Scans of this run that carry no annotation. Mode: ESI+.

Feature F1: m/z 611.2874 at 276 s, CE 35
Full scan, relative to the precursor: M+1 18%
449.2255 1.00, 398.2662 0.84, 397.3008 0.41, 448.2366 0.40, 578.2590 0.26, 450.2335 0.22, 399.2600 0.15, 195.1538 0.13, 437.2285 0.12, 366.2543 0.11, 369.2352 0.09, 579.2866 0.09, 196.2251 0.07, 436.1913 0.06, 365.2692 0.06, 368.2861 0.06, 236.2442 0.06, 593.2667 0.04, 367.2300 0.03, 174.2190 0.02, 438.2919 0.02, 435.2243 0.02, 592.2491 0.02, 414.3386 0.02, 381.4025 0.02, 175.2179 0.01, 561.2576 0.01, 370.2217 0.01

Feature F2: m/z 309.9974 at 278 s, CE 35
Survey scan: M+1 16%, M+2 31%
281.9695 1.00, 246.0911 0.55, 267.9603 0.51, 244.0749 0.24, 204.0104 0.19, 202.0101 0.08, 245.0938 0.08, 247.1306 0.07, 177.1173 0.06, 208.0386 0.05, 209.0783 0.05, 175.0648 0.04, 211.1199 0.03, 210.1551 0.03, 240.0482 0.02, 225.0674 0.02, 180.1490 0.01, 218.2156 0.01, 182.1683 0.01, 280.2213 0.01

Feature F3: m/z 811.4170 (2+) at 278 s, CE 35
736.6818 1.00, 680.0793 0.45, 737.4978 0.27, 788.1384 0.18, 1165.5435 0.14, 1164.5605 0.14, 680.9464 0.14, 722.7122 0.13, 666.1042 0.10, 793.5728 0.07, 788.9706 0.07, 1221.7107 0.06, 802.0311 0.06, 1166.5992 0.05, 1066.5098 0.05, 1065.5422 0.05, 1222.6531 0.04, 994.5212 0.04, 666.8677 0.04, 728.5756 0.03, 995.4687 0.03, 723.5193 0.03, 727.6484 0.03, 308.3495 0.02, 1223.6987 0.02, 794.5889 0.02, 671.2117 0.02, 555.3202 0.02

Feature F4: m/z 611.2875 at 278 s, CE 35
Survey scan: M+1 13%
449.2321 1.00, 398.2800 0.83, 448.2332 0.45, 397.2606 0.42, 578.2078 0.31, 450.2064 0.19, 399.3555 0.16, 195.1161 0.11, 437.1425 0.11, 366.2310 0.10, 369.2156 0.09, 436.2921 0.08, 579.2432 0.08, 196.2216 0.06, 365.2382 0.06, 236.1790 0.06, 368.2464 0.05, 593.2914 0.05, 367.2433 0.03, 237.2012 0.03, 438.2292 0.03, 435.2292 0.03, 592.2684 0.03, 349.2501 0.02, 337.2278 0.02, 224.2317 0.02, 561.2646 0.02, 405.2209 0.02

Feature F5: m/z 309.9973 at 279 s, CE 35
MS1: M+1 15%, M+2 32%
281.9803 1.00, 246.0656 0.54, 267.9531 0.53, 244.0729 0.28, 203.9384 0.19, 201.9805 0.09, 247.1067 0.09, 245.1828 0.08, 177.1234 0.06, 209.1731 0.05, 208.1585 0.05, 239.9872 0.03, 211.1591 0.03, 210.1376 0.03, 175.0294 0.02, 225.0281 0.02, 180.0817 0.02, 218.1157 0.01, 242.0775 0.01

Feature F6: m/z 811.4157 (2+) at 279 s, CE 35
736.6992 1.00, 680.4166 0.40, 737.4764 0.30, 788.2488 0.20, 1165.6831 0.17, 679.8044 0.16, 1164.5912 0.14, 666.1103 0.14, 722.7069 0.12, 728.1461 0.09, 1066.5833 0.08, 794.0546 0.08, 789.1735 0.07, 801.7665 0.07, 723.4103 0.06, 1222.5898 0.05, 1221.6549 0.05, 666.9267 0.05, 994.5278 0.04, 793.3207 0.04, 1065.4744 0.04, 1067.5938 0.03, 681.4442 0.02, 1166.6976 0.02, 439.1780 0.02, 996.4575 0.02, 626.2071 0.02, 1223.6681 0.02

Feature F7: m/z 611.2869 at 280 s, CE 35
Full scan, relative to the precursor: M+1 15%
449.2089 1.00, 398.2767 0.94, 397.2844 0.42, 448.2432 0.42, 578.3498 0.26, 450.2047 0.22, 399.2772 0.19, 437.1496 0.14, 195.1249 0.14, 366.2498 0.12, 369.2589 0.09, 579.3264 0.08, 436.2233 0.07, 196.1306 0.06, 365.2424 0.06, 236.1620 0.05, 593.2724 0.05, 368.2404 0.05, 237.1691 0.04, 438.2180 0.04, 367.2816 0.03, 577.5709 0.03, 592.3005 0.03, 381.2576 0.03, 435.3308 0.03, 174.1781 0.03, 224.2344 0.02, 561.2806 0.02

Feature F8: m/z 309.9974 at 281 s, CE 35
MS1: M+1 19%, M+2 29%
281.9570 1.00, 246.0540 0.58, 267.9331 0.56, 244.0641 0.31, 204.0528 0.18, 202.0126 0.10, 247.0490 0.07, 245.0818 0.06, 177.1190 0.06, 209.1782 0.05, 208.1863 0.05, 175.0496 0.03, 211.2365 0.03, 210.2390 0.03, 179.9700 0.03, 225.0804 0.02, 218.0472 0.02, 240.0704 0.02, 203.1531 0.01, 182.1041 0.01

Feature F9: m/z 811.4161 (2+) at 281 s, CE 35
736.6319 1.00, 680.0897 0.48, 788.1513 0.19, 1164.5577 0.16, 666.1932 0.14, 737.4938 0.12, 1165.5508 0.10, 723.1111 0.10, 680.9748 0.10, 1221.5842 0.08, 1065.4993 0.08, 722.3917 0.08, 793.1872 0.07, 727.6968 0.05, 1222.6516 0.05, 1066.5111 0.04, 794.0478 0.04, 994.4584 0.04, 802.1299 0.04, 789.0570 0.04, 728.5886 0.03, 1166.5916 0.03, 308.2887 0.03, 439.0806 0.02, 995.6623 0.02, 801.3837 0.02, 456.1739 0.02, 538.2979 0.02

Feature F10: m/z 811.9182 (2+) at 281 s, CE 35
736.7545 1.00, 737.4652 0.58, 680.1975 0.45, 681.0179 0.23, 1165.5707 0.19, 723.1005 0.18, 788.3242 0.16, 789.0991 0.13, 793.7506 0.13, 666.2411 0.13, 802.3660 0.09, 1166.5354 0.09, 1164.5494 0.08, 1222.5857 0.08, 794.5446 0.08, 1066.5151 0.08, 667.0806 0.05, 1065.4711 0.04, 995.4307 0.04, 1223.5814 0.04, 727.7590 0.04, 1221.7107 0.03, 728.5655 0.03, 1067.6106 0.03, 994.4302 0.03, 308.2946 0.03, 1359.7252 0.02, 1167.6088 0.02

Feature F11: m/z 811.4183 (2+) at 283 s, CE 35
737.0758 1.00, 736.4135 0.90, 680.5202 0.54, 679.7891 0.38, 788.1494 0.27, 1164.5410 0.22, 666.0975 0.21, 1165.5601 0.21, 722.4082 0.13, 723.0609 0.13, 1222.5115 0.11, 1065.5190 0.10, 727.8998 0.10, 1221.5647 0.09, 1066.5061 0.08, 792.9560 0.08, 788.9822 0.08, 793.8998 0.07, 994.4230 0.06, 801.7862 0.06, 1166.6572 0.04, 456.2414 0.04, 995.5251 0.04, 308.2471 0.03, 439.2139 0.03, 666.9977 0.03, 538.3464 0.03, 671.6109 0.03

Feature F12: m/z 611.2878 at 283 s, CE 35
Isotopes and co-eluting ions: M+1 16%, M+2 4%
450.2304 1.00, 449.2683 0.93, 398.2450 0.76, 399.2554 0.76, 397.2830 0.44, 448.2107 0.33, 579.2927 0.33, 195.1003 0.16, 578.3729 0.15, 437.2183 0.13, 438.2119 0.11, 366.2642 0.10, 196.1552 0.10, 367.2334 0.09, 365.2753 0.09, 369.2076 0.09, 370.2811 0.08, 368.2038 0.07, 236.1710 0.07, 436.1896 0.07, 594.2894 0.06, 593.2617 0.05, 237.2520 0.04, 197.1721 0.04, 435.2875 0.03, 224.1334 0.03, 174.2269 0.03, 381.4290 0.03

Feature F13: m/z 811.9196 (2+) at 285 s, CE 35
736.8005 1.00, 680.2779 0.46, 737.4998 0.44, 681.0273 0.21, 1165.5459 0.19, 788.4301 0.17, 723.0739 0.16, 666.2709 0.12, 789.0952 0.10, 1164.5549 0.09, 1222.6232 0.08, 1066.5024 0.08, 1166.5415 0.08, 802.2465 0.06, 793.9250 0.06, 666.9916 0.05, 728.1376 0.05, 793.2741 0.04, 1065.5037 0.04, 995.4627 0.04, 1223.6287 0.03, 794.5604 0.03, 1221.5464 0.03, 1067.5281 0.03, 994.4766 0.02, 308.3454 0.02, 780.1539 0.02, 456.2318 0.02

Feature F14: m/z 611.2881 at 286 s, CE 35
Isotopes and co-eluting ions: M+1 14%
449.2521 1.00, 398.2326 0.86, 448.2508 0.43, 397.2363 0.40, 578.2861 0.24, 450.2917 0.21, 399.3110 0.17, 437.1910 0.14, 195.1311 0.12, 366.2756 0.11, 369.1971 0.09, 579.3491 0.08, 365.2864 0.08, 436.2150 0.07, 196.1206 0.06, 368.2529 0.06, 236.1627 0.05, 367.2949 0.04, 438.2882 0.04, 237.2486 0.04, 593.3301 0.03, 577.6580 0.03, 592.2477 0.03, 370.2789 0.02, 414.4124 0.02, 224.1499 0.02, 435.2802 0.02, 225.1849 0.02

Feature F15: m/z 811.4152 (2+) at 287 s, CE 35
736.6031 1.00, 680.4955 0.30, 679.8057 0.26, 737.4412 0.20, 788.1478 0.19, 1164.5347 0.18, 1165.5897 0.11, 722.6068 0.11, 793.3148 0.08, 666.4969 0.08, 1065.4894 0.07, 1221.5906 0.07, 665.8862 0.06, 794.1025 0.05, 1066.5076 0.05, 727.6798 0.05, 1222.6047 0.05, 788.9422 0.04, 801.7200 0.04, 994.4069 0.04, 723.4634 0.03, 308.2952 0.03, 1166.6096 0.03, 995.3957 0.02, 728.5510 0.02, 421.3002 0.02, 538.2780 0.02, 456.2029 0.02

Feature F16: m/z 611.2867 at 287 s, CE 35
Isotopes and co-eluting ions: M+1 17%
449.2504 1.00, 398.2222 0.85, 397.2527 0.41, 448.2396 0.41, 450.2172 0.33, 399.2665 0.27, 578.2796 0.23, 437.2139 0.14, 195.1126 0.14, 579.2463 0.13, 366.2198 0.10, 369.2418 0.09, 436.2799 0.08, 196.1212 0.06, 236.1701 0.05, 365.2579 0.05, 367.2401 0.05, 368.2819 0.05, 438.2248 0.05, 593.2001 0.05, 370.3329 0.03, 577.6622 0.03, 435.2465 0.03, 337.2640 0.02, 592.2282 0.02, 561.2492 0.02, 381.3223 0.02, 224.2714 0.02

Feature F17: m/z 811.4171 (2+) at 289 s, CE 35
736.6035 1.00, 680.0701 0.48, 788.0778 0.17, 1164.5251 0.16, 737.4958 0.12, 722.6212 0.10, 1165.5870 0.09, 681.0272 0.08, 793.2407 0.08, 1065.5189 0.07, 665.8304 0.07, 666.5645 0.06, 1221.5898 0.06, 801.7339 0.05, 728.0568 0.04, 788.9857 0.04, 1222.6008 0.04, 794.0242 0.04, 1066.4781 0.04, 994.4536 0.04, 1166.5865 0.03, 723.4465 0.03, 308.1726 0.02, 995.4578 0.02, 456.2928 0.02, 538.2389 0.02, 555.3945 0.02, 1223.6045 0.01

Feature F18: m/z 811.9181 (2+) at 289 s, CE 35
736.7704 1.00, 737.4561 0.82, 680.2141 0.51, 680.8448 0.23, 788.9457 0.22, 1165.5828 0.19, 788.2667 0.13, 1166.5315 0.13, 1164.6438 0.13, 722.8256 0.12, 666.1957 0.11, 793.9309 0.11, 1066.4146 0.10, 723.5198 0.09, 802.2193 0.08, 681.4877 0.08, 667.0508 0.07, 1222.5763 0.07, 728.0601 0.07, 1223.5674 0.06, 1067.4454 0.05, 1065.4259 0.04, 995.5247 0.04, 793.2632 0.04, 794.7847 0.04, 308.1914 0.04, 1221.6838 0.03, 994.6097 0.03

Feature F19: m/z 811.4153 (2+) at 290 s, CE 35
736.6884 1.00, 680.4962 0.40, 737.5268 0.25, 679.7955 0.17, 788.1248 0.17, 1165.5581 0.15, 666.1879 0.14, 1164.5803 0.13, 722.7934 0.12, 793.6874 0.10, 789.0241 0.07, 1066.5350 0.07, 1065.5419 0.06, 1222.6124 0.06, 801.8470 0.06, 1221.5833 0.05, 727.8718 0.05, 1166.5232 0.05, 994.3757 0.04, 666.9750 0.04, 995.4262 0.04, 308.2048 0.04, 1223.5818 0.02, 538.1334 0.02, 1067.6062 0.02, 456.1816 0.02, 671.7433 0.02, 723.4619 0.02

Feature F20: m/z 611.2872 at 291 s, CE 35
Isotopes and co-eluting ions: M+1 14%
449.1987 1.00, 398.2654 0.92, 448.2025 0.43, 397.2669 0.41, 578.3091 0.28, 450.2589 0.20, 399.2859 0.15, 437.1967 0.13, 195.0877 0.12, 366.2407 0.11, 579.3410 0.10, 369.3099 0.09, 436.2280 0.08, 196.1304 0.07, 365.2014 0.06, 236.2139 0.06, 368.2207 0.05, 367.2266 0.04, 237.1466 0.04, 593.2444 0.04, 224.1248 0.03, 592.3164 0.03, 435.2242 0.02, 414.3804 0.02, 438.2346 0.02, 405.1431 0.02, 337.3041 0.02, 349.1635 0.02

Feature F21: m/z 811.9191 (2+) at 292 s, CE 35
736.7933 1.00, 680.2762 0.54, 737.5370 0.48, 788.5895 0.29, 681.0359 0.21, 1165.5808 0.20, 666.3503 0.14, 722.8682 0.12, 794.0720 0.10, 1164.5216 0.09, 802.2392 0.09, 1166.5636 0.08, 1066.4938 0.08, 1222.5818 0.07, 728.0901 0.06, 667.0951 0.05, 1065.5039 0.05, 723.6490 0.04, 995.5479 0.04, 793.2558 0.04, 1223.5801 0.03, 1067.5286 0.03, 994.4619 0.03, 1221.6521 0.03, 308.2328 0.03, 789.5271 0.03, 538.2952 0.02, 456.1780 0.02

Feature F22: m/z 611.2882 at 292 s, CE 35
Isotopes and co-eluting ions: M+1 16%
449.2690 1.00, 398.2661 0.90, 448.2458 0.42, 397.2584 0.38, 578.2994 0.28, 450.3261 0.18, 399.2565 0.16, 437.2122 0.13, 366.2042 0.12, 195.1124 0.12, 369.2914 0.09, 579.2864 0.08, 436.2185 0.07, 196.1445 0.06, 365.2214 0.05, 368.2454 0.05, 236.2119 0.05, 593.2776 0.04, 367.2217 0.03, 237.2792 0.03, 438.2145 0.03, 174.1620 0.03, 592.3177 0.03, 561.1326 0.02, 337.3300 0.02, 224.1916 0.02, 435.2341 0.02, 414.4007 0.02

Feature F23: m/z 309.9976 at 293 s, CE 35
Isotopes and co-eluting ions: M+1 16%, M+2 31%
281.9465 1.00, 267.9185 0.56, 246.0402 0.54, 244.0285 0.33, 204.0370 0.17, 202.0383 0.09, 247.1142 0.08, 209.1928 0.07, 245.2444 0.07, 177.0672 0.06, 208.1064 0.04, 174.9332 0.03, 210.0077 0.03, 211.0671 0.03, 218.0224 0.02, 180.2126 0.02, 240.0305 0.02, 242.0273 0.01, 224.9947 0.01

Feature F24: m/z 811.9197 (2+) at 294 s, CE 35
736.7946 1.00, 680.4031 0.59, 737.5079 0.38, 788.5452 0.23, 1165.5422 0.17, 722.8600 0.13, 666.2809 0.11, 793.6209 0.10, 1164.5522 0.08, 802.1780 0.07, 1166.5870 0.07, 1222.5736 0.07, 1066.4869 0.07, 728.5020 0.05, 723.6105 0.05, 681.4509 0.05, 789.4292 0.04, 995.4764 0.04, 666.9569 0.04, 1065.4128 0.04, 794.4868 0.03, 727.8226 0.03, 1221.6511 0.03, 1223.5842 0.03, 994.5193 0.03, 308.2054 0.02, 1067.4984 0.02, 456.2208 0.02

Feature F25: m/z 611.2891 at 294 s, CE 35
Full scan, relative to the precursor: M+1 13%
449.2539 1.00, 450.2366 0.93, 398.2440 0.80, 399.2353 0.65, 397.2798 0.41, 448.2573 0.36, 579.3046 0.28, 578.3481 0.17, 195.0900 0.16, 366.1849 0.12, 437.2733 0.12, 367.2487 0.10, 438.3046 0.10, 196.2025 0.09, 369.2254 0.09, 370.3120 0.08, 365.1805 0.08, 593.3234 0.06, 236.1816 0.06, 237.1811 0.06, 436.4188 0.06, 368.1833 0.04, 594.3829 0.04, 197.1949 0.03, 435.1886 0.03, 224.1528 0.03, 415.3427 0.02, 381.3472 0.02

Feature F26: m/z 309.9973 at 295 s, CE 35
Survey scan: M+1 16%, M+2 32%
282.0267 1.00, 267.9272 0.59, 246.0397 0.56, 244.1180 0.27, 204.0082 0.20, 202.0407 0.10, 247.0389 0.09, 245.2675 0.08, 209.1304 0.06, 208.1243 0.04, 225.0277 0.04, 211.0763 0.04, 177.0915 0.03, 175.0538 0.03, 210.0956 0.02, 182.0797 0.01, 239.9853 0.01, 218.0096 0.01, 180.1562 0.01

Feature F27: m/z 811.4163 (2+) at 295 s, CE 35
736.6699 1.00, 680.0787 0.44, 788.1456 0.17, 737.5087 0.16, 1164.5309 0.15, 1165.5442 0.11, 666.0665 0.11, 680.9600 0.08, 1065.4611 0.07, 723.0762 0.06, 793.1360 0.06, 722.3206 0.06, 802.1127 0.06, 1221.5098 0.06, 1222.5815 0.05, 789.0388 0.04, 727.7746 0.04, 1066.4171 0.04, 994.3919 0.04, 793.9338 0.04, 1166.5411 0.04, 801.3900 0.03, 728.6658 0.03, 666.9286 0.03, 308.3017 0.02, 456.1551 0.02, 995.4940 0.01, 780.1401 0.01

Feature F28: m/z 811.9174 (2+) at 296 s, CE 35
737.4686 1.00, 736.7500 0.73, 680.9492 0.46, 680.1432 0.38, 788.6822 0.24, 1165.5605 0.17, 723.1365 0.16, 666.1653 0.13, 666.9736 0.11, 1166.5533 0.08, 1066.5520 0.08, 1164.5187 0.08, 728.4343 0.07, 793.7214 0.07, 1223.4917 0.06, 1222.6082 0.06, 802.8334 0.06, 1065.4823 0.05, 995.3294 0.05, 801.9778 0.04, 738.4763 0.04, 789.5320 0.04, 308.1384 0.04, 794.4357 0.04, 1224.4873 0.04, 691.4970 0.03, 727.4167 0.03, 996.3757 0.02

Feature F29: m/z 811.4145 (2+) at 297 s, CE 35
737.0226 1.00, 736.3155 0.68, 680.5509 0.39, 679.8083 0.38, 788.1647 0.22, 722.6954 0.19, 666.1096 0.19, 1164.5071 0.18, 1165.5327 0.18, 793.1218 0.11, 1221.5977 0.10, 1065.5436 0.08, 727.7337 0.08, 1222.6067 0.08, 802.1309 0.07, 1066.4719 0.07, 788.9212 0.06, 793.8570 0.06, 737.8935 0.05, 723.5362 0.05, 1166.5460 0.05, 1223.6150 0.05, 994.4924 0.04, 995.4824 0.04, 308.2200 0.03, 1067.6613 0.03, 666.8500 0.03, 538.1978 0.03

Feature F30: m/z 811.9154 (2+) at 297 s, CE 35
736.7731 1.00, 680.6020 0.59, 737.5312 0.42, 1165.6309 0.17, 788.3267 0.16, 722.8575 0.13, 789.0474 0.12, 666.2753 0.11, 679.8758 0.10, 793.7657 0.09, 802.2059 0.09, 1166.5886 0.08, 1222.6002 0.08, 1164.6255 0.07, 1066.5637 0.07, 723.5689 0.06, 667.0307 0.05, 728.2003 0.05, 995.4275 0.04, 1065.5007 0.04, 794.5317 0.04, 1067.5540 0.03, 1223.6218 0.03, 994.4067 0.03, 308.2451 0.03, 1221.6680 0.02, 780.3639 0.02, 1167.5199 0.02

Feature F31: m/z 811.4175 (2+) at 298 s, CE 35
736.6091 1.00, 680.1269 0.54, 737.5200 0.23, 722.7947 0.16, 1164.5533 0.15, 788.5684 0.15, 1165.5729 0.13, 666.0905 0.12, 681.0195 0.10, 787.8400 0.08, 801.9643 0.08, 1065.4785 0.07, 793.1389 0.07, 1222.6868 0.06, 1066.4680 0.05, 793.9724 0.05, 727.7220 0.05, 1166.5750 0.04, 1221.6384 0.04, 994.5043 0.04, 308.2659 0.03, 666.9399 0.03, 995.5020 0.03, 538.3365 0.02, 671.6255 0.02, 456.2004 0.02, 728.4614 0.02, 439.2172 0.02

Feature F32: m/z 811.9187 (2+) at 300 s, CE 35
736.7049 1.00, 737.5207 0.90, 680.5313 0.69, 788.5742 0.35, 1165.5791 0.25, 722.8658 0.20, 666.5573 0.18, 1166.5646 0.15, 1164.4829 0.12, 793.9760 0.12, 802.2881 0.11, 1066.5223 0.10, 1222.6084 0.10, 681.4598 0.10, 679.8177 0.10, 723.5695 0.08, 1223.7180 0.08, 728.1965 0.06, 793.2953 0.05, 1065.4399 0.05, 789.5594 0.05, 1067.5397 0.05, 1221.7078 0.05, 308.2020 0.05, 665.8056 0.04, 794.8281 0.04, 439.1638 0.03, 995.2197 0.03

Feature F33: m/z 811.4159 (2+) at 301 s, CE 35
736.6006 1.00, 680.5030 0.31, 679.7757 0.25, 788.1054 0.19, 737.4699 0.18, 1164.5586 0.15, 666.0814 0.12, 722.6761 0.12, 1165.6111 0.12, 1221.6072 0.07, 789.0330 0.07, 793.5396 0.07, 801.6978 0.06, 1065.4517 0.06, 727.6651 0.05, 1066.5745 0.05, 994.3926 0.05, 1222.5140 0.05, 723.4589 0.03, 1166.5535 0.03, 792.8350 0.03, 728.5077 0.02, 681.5149 0.02, 308.2372 0.02, 794.4727 0.02, 995.5732 0.02, 667.0089 0.02, 609.2398 0.02

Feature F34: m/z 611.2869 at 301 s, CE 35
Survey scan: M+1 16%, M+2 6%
450.2894 1.00, 449.2660 0.85, 398.2116 0.79, 399.2316 0.78, 579.3065 0.41, 397.2513 0.34, 448.2355 0.28, 195.1068 0.15, 438.2616 0.13, 369.1839 0.12, 437.1695 0.12, 196.1377 0.10, 367.1677 0.10, 366.1700 0.09, 578.2526 0.08, 370.2745 0.08, 368.1388 0.07, 365.1971 0.06, 436.2004 0.06, 593.3250 0.05, 237.2492 0.05, 236.2434 0.05, 594.3326 0.03, 197.2188 0.03, 224.2083 0.03, 435.1948 0.02, 349.2247 0.02, 175.1345 0.02

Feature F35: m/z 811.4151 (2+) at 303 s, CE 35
736.7705 1.00, 680.1998 0.42, 737.5814 0.24, 722.8995 0.17, 788.2275 0.16, 1165.5663 0.16, 666.5880 0.14, 680.9415 0.13, 1164.5999 0.10, 793.6181 0.08, 1066.4763 0.07, 1222.6870 0.07, 789.0388 0.06, 665.7689 0.05, 802.0115 0.05, 1166.5701 0.04, 995.5849 0.04, 1065.5798 0.04, 723.7990 0.03, 456.3733 0.03, 1221.5725 0.03, 994.4195 0.02, 727.9664 0.02, 308.2925 0.02, 794.5622 0.02, 555.2437 0.02, 1067.5974 0.02, 728.7850 0.02

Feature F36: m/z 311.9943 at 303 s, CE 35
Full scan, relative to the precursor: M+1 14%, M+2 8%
283.9661 1.00, 246.0333 0.71, 269.8893 0.61, 248.0285 0.31, 203.9686 0.19, 247.1231 0.17, 283.1604 0.14, 206.0293 0.09, 177.0642 0.08, 210.2321 0.06, 249.0896 0.06, 211.0949 0.05, 209.1932 0.04, 208.1424 0.03, 182.0385 0.03, 241.9540 0.03, 179.0691 0.03, 244.1108 0.02, 282.0430 0.02, 226.7881 0.02, 205.0144 0.02, 268.1602 0.01, 203.0235 0.01, 180.1855 0.01

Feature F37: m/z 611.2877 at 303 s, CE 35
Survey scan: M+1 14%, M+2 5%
449.2319 1.00, 398.2532 0.87, 448.2782 0.47, 397.2429 0.40, 578.2728 0.30, 450.1797 0.19, 399.2692 0.14, 195.0517 0.13, 437.2404 0.12, 366.2991 0.11, 369.2422 0.09, 436.2433 0.07, 579.2805 0.07, 368.2759 0.06, 365.3786 0.06, 196.0744 0.05, 236.1781 0.05, 593.2832 0.05, 237.1295 0.04, 367.3170 0.03, 438.2513 0.03, 592.2552 0.02, 435.2454 0.02, 174.1284 0.02, 370.2567 0.02, 337.3545 0.02, 349.2000 0.02, 224.1953 0.02

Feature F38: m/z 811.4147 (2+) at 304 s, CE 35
736.7357 1.00, 680.1439 0.45, 737.5480 0.25, 788.3081 0.22, 1165.5328 0.16, 723.0181 0.15, 680.9412 0.12, 666.1342 0.11, 1164.4634 0.10, 1065.5098 0.07, 1066.4390 0.07, 793.9927 0.07, 789.0866 0.07, 1222.6357 0.07, 1166.5261 0.04, 793.3277 0.04, 1221.5134 0.04, 801.7314 0.03, 994.4260 0.03, 722.3102 0.03, 667.0287 0.03, 727.7775 0.03, 1223.6687 0.03, 728.5169 0.03, 658.1934 0.03, 995.5205 0.03, 308.2333 0.02, 672.1873 0.02

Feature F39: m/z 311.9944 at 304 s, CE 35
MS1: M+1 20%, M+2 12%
284.0193 1.00, 246.0880 0.65, 269.9493 0.55, 248.0636 0.27, 203.9886 0.21, 247.1110 0.11, 206.0205 0.09, 211.2134 0.06, 177.0783 0.05, 209.1810 0.05, 210.1885 0.04, 179.1387 0.04, 249.1432 0.03, 208.0797 0.03, 227.0054 0.03, 241.9598 0.03, 182.1749 0.02

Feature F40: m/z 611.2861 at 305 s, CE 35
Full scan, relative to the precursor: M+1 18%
449.2301 1.00, 398.2864 0.90, 448.2242 0.42, 397.3021 0.36, 578.2569 0.30, 450.2327 0.17, 399.2783 0.13, 437.1313 0.13, 195.1284 0.13, 366.2233 0.11, 369.2081 0.09, 579.2583 0.07, 436.1479 0.06, 196.1689 0.06, 365.3038 0.06, 368.2307 0.06, 236.1914 0.05, 593.2787 0.05, 237.2856 0.04, 367.2260 0.03, 592.2787 0.03, 438.2648 0.03, 435.2545 0.02, 192.1649 0.02, 381.2770 0.02, 561.3677 0.02, 337.3307 0.02, 434.2329 0.02

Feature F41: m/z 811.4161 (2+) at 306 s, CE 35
737.0115 1.00, 680.1063 0.64, 736.3029 0.51, 788.2899 0.24, 1164.4752 0.17, 1165.5520 0.17, 722.9952 0.16, 666.1267 0.15, 681.0073 0.15, 1221.6503 0.08, 1222.6658 0.08, 1065.5210 0.08, 793.3120 0.07, 1066.4805 0.07, 1166.5227 0.07, 728.0604 0.06, 738.0746 0.05, 794.0552 0.05, 788.9836 0.05, 722.3602 0.05, 994.4105 0.05, 802.0342 0.05, 995.5906 0.04, 667.0227 0.04, 439.0416 0.04, 538.4689 0.03, 780.2462 0.03, 1067.5690 0.03

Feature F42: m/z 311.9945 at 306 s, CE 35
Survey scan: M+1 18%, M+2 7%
284.0194 1.00, 246.0541 0.67, 270.0612 0.51, 248.0591 0.35, 283.2337 0.26, 204.0701 0.23, 247.1160 0.18, 206.0912 0.11, 245.2712 0.08, 176.9929 0.08, 210.1819 0.07, 211.1223 0.07, 249.1122 0.05, 209.1744 0.04, 179.0917 0.04, 242.0497 0.03, 208.1720 0.03, 182.1247 0.03, 205.0547 0.03, 282.0530 0.02, 218.1416 0.02, 203.1395 0.02, 227.1164 0.01, 180.1917 0.01, 267.9391 0.01

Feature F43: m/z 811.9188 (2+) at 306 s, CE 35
737.1758 1.00, 681.0458 0.37, 680.1685 0.28, 738.0639 0.19, 788.7768 0.17, 1166.5911 0.15, 736.3181 0.14, 1165.5587 0.13, 666.5236 0.13, 723.6373 0.09, 1223.6237 0.09, 722.8535 0.08, 789.5717 0.08, 793.7174 0.07, 1065.4739 0.05, 1066.5896 0.05, 794.4441 0.05, 1164.6201 0.05, 728.9035 0.03, 802.4058 0.03, 1067.5089 0.03, 995.5578 0.03, 1167.5709 0.03, 1222.6488 0.03, 667.6693 0.02, 728.0003 0.02, 1221.6079 0.02, 609.1585 0.02

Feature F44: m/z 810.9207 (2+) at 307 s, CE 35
736.6552 1.00, 680.0851 0.46, 788.0536 0.19, 1164.5184 0.16, 666.0845 0.13, 1165.5652 0.09, 722.3624 0.09, 793.2363 0.08, 1065.4906 0.08, 1221.5422 0.07, 723.1060 0.06, 681.1165 0.04, 994.4619 0.04, 1222.5713 0.03, 1066.4961 0.03, 308.2921 0.03, 727.5486 0.03, 794.1330 0.03, 538.2598 0.02, 788.8893 0.02, 995.5979 0.02, 667.0303 0.02, 801.5740 0.02, 1166.5466 0.02, 728.2074 0.01, 456.2292 0.01, 714.2406 0.01, 1136.5591 0.01

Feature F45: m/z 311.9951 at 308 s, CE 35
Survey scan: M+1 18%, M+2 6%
283.9730 1.00, 246.0392 0.57, 269.9303 0.52, 248.0078 0.31, 203.9262 0.21, 283.1400 0.13, 247.0718 0.12, 206.0535 0.10, 211.1761 0.07, 269.3092 0.06, 177.0811 0.05, 210.1323 0.04, 209.1142 0.04, 249.1260 0.04, 208.0992 0.03, 245.1033 0.03, 226.9329 0.02, 179.0182 0.02, 282.2521 0.02, 218.0561 0.02, 242.0701 0.02, 182.0507 0.02, 180.2006 0.02, 204.9956 0.01, 244.0885 0.01

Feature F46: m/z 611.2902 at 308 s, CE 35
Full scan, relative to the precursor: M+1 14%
449.2222 1.00, 398.3051 0.90, 448.2321 0.40, 397.2910 0.39, 578.2479 0.28, 450.1989 0.17, 195.1639 0.14, 399.2718 0.14, 437.2133 0.13, 366.2950 0.12, 369.2740 0.10, 436.2576 0.07, 579.2941 0.07, 236.2196 0.06, 196.1552 0.05, 368.3212 0.05, 365.2657 0.05, 593.2556 0.04, 237.2491 0.04, 592.2994 0.03, 435.3929 0.03, 367.2422 0.03, 438.2820 0.02, 414.2617 0.02, 224.2259 0.02, 174.1690 0.02, 337.3433 0.02, 561.2357 0.02

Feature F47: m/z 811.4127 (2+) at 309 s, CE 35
736.9991 1.00, 680.0497 0.75, 736.3267 0.73, 788.1027 0.34, 1164.5281 0.24, 1165.5383 0.17, 666.5861 0.16, 680.9643 0.15, 723.0746 0.14, 1065.5071 0.13, 793.1603 0.12, 665.8417 0.12, 722.3989 0.11, 1221.5486 0.10, 801.6935 0.09, 1222.6162 0.09, 793.9958 0.09, 728.0771 0.08, 788.9587 0.08, 1066.5157 0.07, 994.4551 0.06, 1166.5623 0.04, 308.2970 0.03, 995.5230 0.03, 738.0141 0.03, 1067.5518 0.03, 456.2829 0.03, 439.0720 0.02

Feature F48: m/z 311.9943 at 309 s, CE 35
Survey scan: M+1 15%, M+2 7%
284.0166 1.00, 246.0750 0.62, 269.9918 0.57, 248.1001 0.29, 203.9900 0.20, 283.2241 0.15, 247.1331 0.12, 206.1204 0.11, 211.1421 0.07, 245.2553 0.06, 210.0581 0.05, 177.1250 0.04, 282.1975 0.04, 249.0760 0.04, 242.0736 0.04, 209.0653 0.03, 208.0924 0.03, 182.1491 0.03, 179.0815 0.03, 227.0040 0.02, 243.9981 0.01, 180.1792 0.01, 205.1110 0.01, 267.9724 0.01

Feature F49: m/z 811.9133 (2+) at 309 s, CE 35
736.9683 1.00, 680.2333 0.33, 788.5920 0.18, 681.0259 0.16, 1165.5667 0.14, 666.4811 0.13, 737.9427 0.09, 722.7886 0.08, 793.9727 0.08, 723.5359 0.06, 802.2037 0.06, 1222.5354 0.06, 1166.5765 0.06, 1164.5459 0.05, 1066.5486 0.05, 1065.5818 0.04, 728.2068 0.04, 1223.5659 0.04, 1221.5642 0.03, 789.5464 0.03, 995.4623 0.03, 793.3108 0.02, 994.4053 0.02, 1167.5702 0.02, 1067.5466 0.02, 667.4857 0.02, 671.5512 0.02, 308.2786 0.02

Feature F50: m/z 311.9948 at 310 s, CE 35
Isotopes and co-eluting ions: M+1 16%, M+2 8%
283.9957 1.00, 246.1080 0.54, 269.9765 0.53, 248.1522 0.29, 203.9774 0.19, 247.1211 0.14, 283.2334 0.14, 206.0802 0.09, 177.0367 0.05, 210.1112 0.05, 249.1110 0.05, 211.1158 0.04, 209.0762 0.04, 245.2273 0.04, 242.0620 0.03, 179.1602 0.03, 182.1813 0.02, 208.0964 0.02, 268.9372 0.02, 227.0974 0.02, 205.0209 0.02, 218.0815 0.02, 267.8057 0.01

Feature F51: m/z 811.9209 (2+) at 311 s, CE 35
737.4167 1.00, 736.7098 0.73, 680.6232 0.68, 788.9991 0.23, 1165.5969 0.21, 793.9611 0.14, 1166.6132 0.12, 723.3770 0.11, 679.8629 0.11, 666.3993 0.10, 788.2111 0.10, 722.7520 0.09, 1066.4879 0.08, 1164.5554 0.08, 1222.5741 0.08, 802.3111 0.07, 1223.6128 0.07, 1067.4692 0.06, 667.0695 0.05, 995.4509 0.05, 728.3980 0.05, 1221.7886 0.04, 802.9639 0.03, 439.1763 0.03, 729.3279 0.03, 681.7734 0.03, 665.6970 0.03, 727.6959 0.03

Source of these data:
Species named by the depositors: Brassica oleracea var. capitata
Mass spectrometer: LTQ-FT (Thermo Fisher Scientific)
This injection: organism: Brassica oleracea var. capitata; tissue: leaf; cultivar: Kanroku
Dataset: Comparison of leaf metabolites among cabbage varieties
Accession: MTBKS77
